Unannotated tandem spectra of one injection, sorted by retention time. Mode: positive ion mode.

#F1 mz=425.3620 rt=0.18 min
{"mz_array": [109.0648,127.0744,144.9142,155.0687,214.8725,216.8447,257.1543],
 "intensity_array": [100,23,5,39,5,5,7]}

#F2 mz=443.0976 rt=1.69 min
{"mz_array": [109.0109,109.0626,122.0711,123.0776,125.0188,127.0836,128.9828,131.0480,148.0776,149.0213,155.0302,159.0430,163.0395,170.9955,173.0777,177.0483,185.0815,186.9676,218.0418,279.0686,311.0746,317.0828],
 "intensity_array": [22,19,29,44,21,34,17,42,30,67,27,20,19,24,27,23,22,18,17,21,48,100]}

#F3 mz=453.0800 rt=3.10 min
{"mz_array": [110.0614,112.9884,115.0184,117.0417,124.9878,128.0715,136.0746,138.0678,140.0688,146.0568,196.0819,203.0010,212.0797,225.0499,229.0833,245.0868,246.1127,250.1308,255.1139,288.1347,309.1294],
 "intensity_array": [11,19,15,59,24,23,100,29,5,7,15,49,26,65,43,56,65,15,58,13,23]}

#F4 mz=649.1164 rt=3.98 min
{"mz_array": [117.0561,130.0470,147.0439,152.0573,160.0737,175.0385,202.9861,219.0282,222.9909,237.0053,239.0848,293.0789,309.1293,335.0974,347.0938,421.0531,437.2102,467.1634,503.2620,506.2668,531.8151,649.1169],
 "intensity_array": [23,21,100,26,38,63,23,25,21,29,31,19,56,25,27,34,21,33,35,25,22,51]}

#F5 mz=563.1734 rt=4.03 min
{"mz_array": [102.0365,107.0489,131.0494,131.0620,143.0343,149.0722,155.0831,158.9977,172.0953,173.0687,175.0369,186.0564,196.1297,210.1258,260.8993,261.1013,261.1666,274.1358,335.0911,363.0597,365.1311,453.1402],
 "intensity_array": [99,21,61,42,23,55,20,35,21,46,100,18,58,23,33,26,41,38,17,23,36,16]}

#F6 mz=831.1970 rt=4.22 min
{"mz_array": [153.0180,355.0803,366.0346,381.0591,489.0800,507.0898],
 "intensity_array": [5,11,4,100,6,31]}

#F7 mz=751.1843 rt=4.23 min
{"mz_array": [145.0266,219.0231,231.1691,232.1481,240.0951,263.1714,290.1849,291.0984,292.1079,304.0929,323.1994,332.1104,339.1737,365.0592,373.2149,385.2181,420.1520,438.5208,503.2531,543.2551,560.2554,675.2557],
 "intensity_array": [20,100,39,23,39,25,68,24,28,31,38,19,35,73,72,33,28,34,22,20,29,31]}

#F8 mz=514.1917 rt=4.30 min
{"mz_array": [100.0751,102.0905,104.1064,105.0705,115.0370,119.0499,131.0483,146.0988,147.0431,158.0940,161.0944,173.1189,174.1259,175.0390,177.0531,184.1104,200.1060,202.1232,212.1049,218.1142,220.1347,234.1487],
 "intensity_array": [100,5,7,10,4,6,5,5,15,4,4,7,36,12,5,6,15,21,4,9,4,4]}

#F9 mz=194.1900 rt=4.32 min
{"mz_array": [107.0483,110.0943,123.0372,124.1084,126.1327,132.0817,134.0314,137.1188,150.1292],
 "intensity_array": [100,7,15,20,12,4,12,18,17]}

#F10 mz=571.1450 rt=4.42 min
{"mz_array": [123.0409,130.0470,131.0476,148.0607,149.0593,175.0389,178.0520,205.0824,207.0601,232.0849,233.1272,237.1377,242.0768,260.0679,302.0452,319.0792,337.0941,391.1918,397.1851,399.1520,494.1740,571.1401],
 "intensity_array": [8,7,18,8,9,100,7,9,10,8,5,8,7,10,11,54,19,10,8,12,11,6]}

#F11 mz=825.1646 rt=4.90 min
{"mz_array": [111.0416,140.0655,141.0171,175.0435,203.0551,207.0650,246.0726,255.0976,287.0632,303.0456,382.1438,429.1515,439.1839,523.1414,524.1812,539.1196,543.2252,647.2175,739.3212,781.3607,807.3542,825.1575],
 "intensity_array": [7,9,4,5,5,4,7,9,4,9,7,5,5,21,4,11,5,10,6,8,7,100]}

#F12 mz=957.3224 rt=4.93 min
{"mz_array": [123.1166,147.0445,151.1093,169.1209,187.1094,189.0533,203.0506,277.0855,303.0500,313.1610,331.1721,405.1833,465.1108,553.1772,585.1334,749.2073,926.4485],
 "intensity_array": [15,9,14,11,9,9,20,6,100,14,15,7,8,9,5,7,8]}

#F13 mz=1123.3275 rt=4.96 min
{"mz_array": [203.0523,229.0466,409.1102,573.1574],
 "intensity_array": [100,5,45,66]}

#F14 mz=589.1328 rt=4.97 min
{"mz_array": [119.0463,121.0648,147.0443,165.0538,172.1103,175.0389,177.0527,178.0850,189.0536,189.1264,193.0482,203.0010,203.1461,207.0649,219.0268,227.0668,245.0190,263.0218,273.0034,284.1621,299.1338,439.2366],
 "intensity_array": [20,15,40,24,16,100,20,14,70,24,40,13,22,56,56,16,45,23,16,14,13,17]}

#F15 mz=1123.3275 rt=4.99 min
{"mz_array": [203.0519,229.0462,409.1100,573.1564],
 "intensity_array": [100,6,39,56]}

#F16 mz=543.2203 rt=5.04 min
{"mz_array": [110.0628,130.0615,145.0349,149.1300,175.0362,193.0481,195.0970,201.1273,230.0823,237.1247,245.0812,245.1354,261.0222,289.1375,291.0987,314.1338,324.0998,372.1537,381.1779,433.2150,465.2357,525.2584],
 "intensity_array": [100,40,38,70,34,36,37,31,33,55,23,25,78,54,92,23,80,15,48,55,41,54]}

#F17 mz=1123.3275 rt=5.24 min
{"mz_array": [203.0522,229.0462,409.1099,573.1567],
 "intensity_array": [100,4,45,23]}

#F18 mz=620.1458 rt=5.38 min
{"mz_array": [110.0675,120.0524,120.0819,127.0765,133.0606,147.0443,148.0523,175.1443,187.1094,190.0245,208.0652,209.1297,220.0334,230.0774,232.0981,237.0988,245.0204,262.1686,271.0589,272.1585,535.2809,537.0981],
 "intensity_array": [46,78,39,43,47,50,36,49,52,54,43,43,38,36,37,66,100,37,53,43,34,41]}

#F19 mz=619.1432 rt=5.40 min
{"mz_array": [109.0614,119.0491,123.1126,133.0983,137.0217,143.0196,147.0448,175.0390,189.0546,199.1478,200.0375,207.0652,215.0020,219.0263,245.0185,257.0273,263.1152,309.1111,347.1524,378.2408,397.0669,601.2998],
 "intensity_array": [14,14,20,11,14,21,46,15,50,16,12,31,11,36,100,16,20,19,17,19,12,20]}

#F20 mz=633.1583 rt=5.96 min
{"mz_array": [102.0560,113.0612,143.1136,153.0534,189.0488,192.0694,207.0653,219.0282,243.1367,245.0205,258.0750,272.2498,301.0867,305.0839,317.1993,321.0710,323.1060,335.1842,405.1885,495.1274,581.0762,615.3002],
 "intensity_array": [23,23,26,28,18,39,46,41,42,100,20,20,36,39,53,31,31,17,50,21,43,23]}

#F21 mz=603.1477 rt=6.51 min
{"mz_array": [109.0655,116.0674,131.0831,138.0553,145.0989,146.1027,147.0442,166.0909,171.1141,175.0390,185.1620,189.0535,207.0629,227.1065,233.1236,242.0809,245.0179,277.1469,291.0984,293.9960,358.1557,363.1388],
 "intensity_array": [34,17,46,19,41,27,46,18,23,53,26,35,42,18,19,22,100,17,18,20,21,18]}

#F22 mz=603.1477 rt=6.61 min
{"mz_array": [119.0801,128.0363,131.0860,137.0620,138.1246,147.0426,149.0932,153.0879,175.0387,179.0686,189.0543,199.1102,204.0512,207.0651,217.0178,219.0286,223.1456,245.0194,270.1516,293.1703,300.2049,353.1486],
 "intensity_array": [28,22,18,17,21,68,26,28,33,17,25,18,16,46,22,37,21,100,44,21,26,23]}

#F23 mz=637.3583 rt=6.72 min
{"mz_array": [126.0905,149.0967,154.0857,273.1289,341.1625,417.2156,431.2023,435.2262,466.2714,588.3040,606.3145,637.3553],
 "intensity_array": [30,5,50,4,4,28,4,20,6,100,5,25]}

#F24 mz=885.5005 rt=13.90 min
{"mz_array": [102.0903,134.0960,234.1479,244.1324,262.1431,362.1989,523.2773,623.3280],
 "intensity_array": [11,28,7,100,54,6,8,4]}

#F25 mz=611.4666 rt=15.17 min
{"mz_array": [105.0704,109.0999,119.0842,121.0997,123.1165,131.0853,133.0997,135.1153,143.0849,145.1010,147.1164,157.1005,159.1169,161.1300,163.1461,171.1158,173.1324,183.1179,187.1470,213.1637,552.2651,611.4625],
 "intensity_array": [75,100,96,86,60,69,60,59,53,87,98,49,70,64,58,100,65,51,73,56,53,99]}

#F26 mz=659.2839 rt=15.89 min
{"mz_array": [107.0851,109.1008,119.0846,121.1001,123.1170,133.1005,135.1175,145.1011,147.1162,149.1321,151.1099,153.1264,275.1969,293.1754,313.2721,314.2758,537.2229,599.2599,600.2682,627.2534,641.2702,659.2833],
 "intensity_array": [25,34,28,49,17,26,25,20,25,22,22,22,22,26,100,36,31,58,23,56,37,86]}

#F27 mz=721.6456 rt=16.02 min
{"mz_array": [116.0702,121.1004,352.2825,378.2990,380.3148,439.3888,721.6447],
 "intensity_array": [36,3,7,7,78,19,100]}

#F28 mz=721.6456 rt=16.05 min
{"mz_array": [107.0856,111.0785,113.0948,116.0701,121.0996,265.2549,336.3268,352.2848,378.2990,380.3148,437.3752,439.3891,721.6433],
 "intensity_array": [5,5,4,54,5,9,5,12,11,100,5,13,90]}

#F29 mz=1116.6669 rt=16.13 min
{"mz_array": [109.0990,123.1165,127.0373,135.1160,137.1306,145.0488,161.1311,163.0593,173.1327,241.1939,259.2049,261.2212,333.2398,335.2574,337.2725,595.4720,613.4800],
 "intensity_array": [6,5,7,6,6,22,4,27,4,5,12,12,7,100,14,11,29]}

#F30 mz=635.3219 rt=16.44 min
{"mz_array": [107.0472,121.1027,123.1164,133.1005,149.0215,213.1435,275.1230,355.2247,433.2362,434.2442,459.2218,460.2184,461.2287,487.2508,533.2528,547.2661,561.2834,563.2977,575.3026,589.2744,607.2907,635.3203],
 "intensity_array": [4,5,4,4,4,8,5,4,3,8,6,7,6,7,13,4,78,29,17,5,7,100]}

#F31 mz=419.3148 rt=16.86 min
{"mz_array": [119.0839,121.0613,131.0820,147.0865,149.0225,153.0531,159.1128,185.1360,191.1410,192.0934,251.0413],
 "intensity_array": [16,9,5,5,100,25,12,19,8,10,6]}

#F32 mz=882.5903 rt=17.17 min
{"mz_array": [109.0263,109.0991,111.0416,111.0794,113.0948,121.0996,123.1169,127.0373,135.1143,145.0484,156.0844,165.1610,175.1442,187.1472,197.1322,201.1259,245.2269,261.2193,333.2331,407.2792,423.2704,425.2857],
 "intensity_array": [9,15,10,10,8,8,17,100,14,5,9,5,5,7,11,6,11,17,9,17,8,7]}

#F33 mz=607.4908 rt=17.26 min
{"mz_array": [109.1012,115.0740,121.0994,123.1183,133.0978,135.1142,137.0581,150.0529,151.0710,151.1096,155.1047,157.0959,161.1295,203.1786,243.2068,249.2179,277.2124,313.2708,425.2291,435.2600,547.2286,579.2666],
 "intensity_array": [16,24,32,42,100,44,67,25,19,23,24,36,29,21,29,45,46,50,5,26,22,24]}

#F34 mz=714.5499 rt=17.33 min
{"mz_array": [111.1155,121.1023,133.1004,233.2262,250.2499,254.2469,262.2517,272.2556,276.2687,280.2623,516.4754],
 "intensity_array": [5,12,6,5,6,4,100,11,8,8,4]}

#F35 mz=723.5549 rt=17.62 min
{"mz_array": [137.0588,161.0948,165.0905,175.0755,177.0894,199.1104,202.0957,203.1054,203.1787,217.1208,241.1586,249.1853,277.1786],
 "intensity_array": [22,5,100,4,6,5,5,13,5,6,5,6,22]}

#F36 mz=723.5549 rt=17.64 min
{"mz_array": [111.0435,137.0589,165.0905,199.1103,203.1056,203.1792,217.1194,249.1841,277.1777],
 "intensity_array": [6,26,100,4,9,4,5,6,14]}

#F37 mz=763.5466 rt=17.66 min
{"mz_array": [147.0405,150.0995,177.0903,189.0867,318.1793,745.5309,763.5460],
 "intensity_array": [20,2,2,2,45,4,100]}

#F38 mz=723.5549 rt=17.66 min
{"mz_array": [111.0424,111.1163,137.0589,149.0942,165.0905,199.1104,203.1057,217.1213,231.1741,249.1845,277.1785],
 "intensity_array": [5,4,32,4,100,7,5,7,5,6,25]}

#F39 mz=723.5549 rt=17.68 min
{"mz_array": [137.0588,165.0906,175.0752,199.1106,203.1052,205.1215,217.1195,231.1722,277.1791],
 "intensity_array": [19,100,5,6,11,4,4,6,12]}

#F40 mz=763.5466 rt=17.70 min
{"mz_array": [107.0848,134.0314,139.0752,147.0401,184.1045,203.1832,213.1636,259.1600,261.1788,273.1718,295.0637,317.2074,318.1779,429.3344,430.2049,468.3544,481.2561,501.4012,538.5172,647.2617,745.5387,763.5432],
 "intensity_array": [6,7,9,34,5,3,8,4,6,3,3,30,59,11,4,6,4,8,4,4,8,100]}

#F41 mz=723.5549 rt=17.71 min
{"mz_array": [105.0695,125.0961,137.0591,137.0945,143.0864,149.0972,151.0750,165.0902,167.1052,189.0913,199.1112,201.1286,203.1057,207.1397,213.1282,220.1664,277.1784,289.1613,321.1845],
 "intensity_array": [4,6,25,4,5,7,5,100,5,6,18,5,5,6,5,5,14,5,6]}

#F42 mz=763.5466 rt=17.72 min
{"mz_array": [125.0614,144.0927,147.0409,163.1118,179.1056,241.1569,285.2239,313.2766,318.1753,345.2030,398.3491,405.3352,441.2456,500.3877,501.3936,647.5095,763.5452],
 "intensity_array": [5,4,33,26,14,11,12,6,45,27,9,18,6,5,16,12,100]}

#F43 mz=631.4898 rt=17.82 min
{"mz_array": [113.0941,149.1310,169.1023,277.2169,334.2053,337.1104,375.2427,447.3597,631.4872],
 "intensity_array": [16,25,8,16,5,4,6,12,100]}

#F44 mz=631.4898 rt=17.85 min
{"mz_array": [137.0952,142.1312,151.1475,268.1072,319.2216,349.2852,352.2202,353.2655,359.0744,631.4866],
 "intensity_array": [9,23,3,4,15,17,7,5,23,100]}

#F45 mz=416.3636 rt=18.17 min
{"mz_array": [107.0495,109.0636,111.0453,120.0933,122.0738,150.0664,151.0746,161.0944,163.0721,177.0849,191.1045],
 "intensity_array": [14,6,6,4,5,50,100,4,5,6,41]}

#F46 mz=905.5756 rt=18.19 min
{"mz_array": [127.0369,159.1172,175.1494,189.1626,197.1331,203.1389,206.0431,243.2067,245.2273,256.1634,299.1994,327.2328,555.2441,563.5186,567.2572,577.2657,593.2396,595.2537,626.2566,627.2763,870.5839,905.5749],
 "intensity_array": [9,17,18,8,13,9,21,21,10,17,15,12,8,8,90,27,17,26,23,100,17,71]}

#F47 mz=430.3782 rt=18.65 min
{"mz_array": [121.0639,136.0884,137.0949,149.0939,164.0824,165.0905,166.0942,205.1226],
 "intensity_array": [5,18,7,6,18,100,6,7]}

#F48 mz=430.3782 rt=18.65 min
{"mz_array": [121.0652,135.0790,136.0880,137.0950,164.0812,165.0907,166.0914,205.1228],
 "intensity_array": [5,5,11,12,22,100,4,8]}

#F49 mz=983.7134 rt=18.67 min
{"mz_array": [109.1011,195.0660,221.0795,223.0835,268.0450,283.0520,328.9713,335.2114,356.0692,367.2613,416.0397,430.0838,451.3096,453.3242,477.3885,516.3402,555.2928,631.4904,659.5284,671.4805,685.4631,983.7134],
 "intensity_array": [8,26,10,12,11,17,8,11,9,13,4,16,5,7,7,5,10,6,15,44,6,100]}

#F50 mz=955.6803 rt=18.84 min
{"mz_array": [109.1012,139.0750,175.1331,232.2164,335.2173,347.0938,349.1967,487.3044,526.2491,589.4816,643.4514,699.4433,827.5779,955.6811],
 "intensity_array": [3,1,2,2,3,3,10,3,3,1,11,6,1,100]}

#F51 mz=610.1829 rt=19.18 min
{"mz_array": [141.0328,147.0655,160.0367,207.0302,221.0856,228.1099,250.9666,266.9980,268.9797,281.0504,326.9643,355.0676,400.9825],
 "intensity_array": [4,45,4,4,47,5,7,100,4,48,14,35,27]}

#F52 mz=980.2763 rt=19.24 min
{"mz_array": [113.0953,123.1197,147.0653,207.0309,221.0843,266.9989,281.0492,292.1911,295.1053,341.0159,355.0688,415.0335,429.0862,475.0038,503.1066],
 "intensity_array": [12,5,64,51,39,11,99,6,6,58,100,24,52,5,15]}

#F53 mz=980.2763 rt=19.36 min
{"mz_array": [107.0848,147.0646,190.9955,195.1384,207.0328,221.0836,266.9986,276.2015,277.2121,281.0502,295.1049,326.9652,328.1934,341.0156,355.0678,415.0372,429.0871,443.3764,503.1036,722.4812],
 "intensity_array": [8,43,6,6,35,68,9,5,7,74,8,7,8,100,44,14,52,5,13,5]}

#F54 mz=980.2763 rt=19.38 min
{"mz_array": [131.0860,147.0655,201.1583,207.0310,218.1541,221.0839,265.1434,266.9987,281.0514,326.9636,341.0161,355.0684,359.0264,415.0320,429.0880,503.1058,594.4485,943.7119],
 "intensity_array": [11,38,9,43,5,56,5,13,100,10,68,65,4,34,36,9,4,6]}

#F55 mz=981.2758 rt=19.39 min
{"mz_array": [147.0654,148.0641,207.0312,208.0299,221.0844,222.0835,281.0499,282.0517,295.0997,326.9642,327.9652,341.0165,342.0182,353.0807,355.0677,356.0680,400.9824,415.0311,416.0326,429.0879,430.0859,489.0459],
 "intensity_array": [24,18,36,19,91,24,100,29,19,12,10,85,35,15,51,45,10,22,11,40,21,11]}

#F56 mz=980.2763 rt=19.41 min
{"mz_array": [123.0398,125.1311,147.0647,149.0428,167.1396,207.0305,221.0840,272.1577,277.2178,281.0499,295.0949,341.0169,355.0692,400.9828,415.0341,429.0885,489.0536],
 "intensity_array": [10,8,41,8,6,44,79,7,5,96,5,100,52,13,31,26,4]}

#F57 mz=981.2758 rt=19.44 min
{"mz_array": [147.0656,148.0651,207.0301,208.0361,221.0838,222.0859,255.2113,266.9991,281.0506,282.0522,285.1130,295.0994,341.0178,342.0164,355.0677,356.0682,400.9849,401.9867,415.0348,429.0854,430.0910,543.4031],
 "intensity_array": [69,10,26,16,100,20,9,27,88,53,8,17,33,29,30,21,17,10,30,15,16,8]}

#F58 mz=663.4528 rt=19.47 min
{"mz_array": [327.0772,383.1378,439.2021,495.2643,551.3253],
 "intensity_array": [6,15,48,100,13]}

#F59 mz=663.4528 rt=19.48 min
{"mz_array": [327.0763,383.1393,439.2023,495.2648,551.3251],
 "intensity_array": [4,15,44,100,13]}

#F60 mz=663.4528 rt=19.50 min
{"mz_array": [383.1389,439.2021,495.2652,551.3263],
 "intensity_array": [13,47,100,10]}

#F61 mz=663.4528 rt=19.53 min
{"mz_array": [327.0770,383.1393,439.2021,495.2657,551.3263],
 "intensity_array": [5,15,47,100,9]}

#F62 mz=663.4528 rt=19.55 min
{"mz_array": [327.0775,383.1394,439.2025,495.2654,551.3262],
 "intensity_array": [6,14,44,100,12]}

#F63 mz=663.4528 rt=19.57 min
{"mz_array": [327.0776,383.1396,439.2017,495.2654,551.3271],
 "intensity_array": [5,13,50,100,12]}

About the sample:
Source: Oldenlandia diffusa
Instrument: 6545 Q-TOF LC/MS
Preparation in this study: 50% ethanol extract; LC-Q-TOF (Agilent 6545), positive ion mode, data-dependent acquisition.
Run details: material: herbal medicine (traditional Chinese medicine) extract; extract: 50% ethanol
Project: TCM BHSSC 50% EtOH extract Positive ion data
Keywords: TCM, 50% EtOH extract
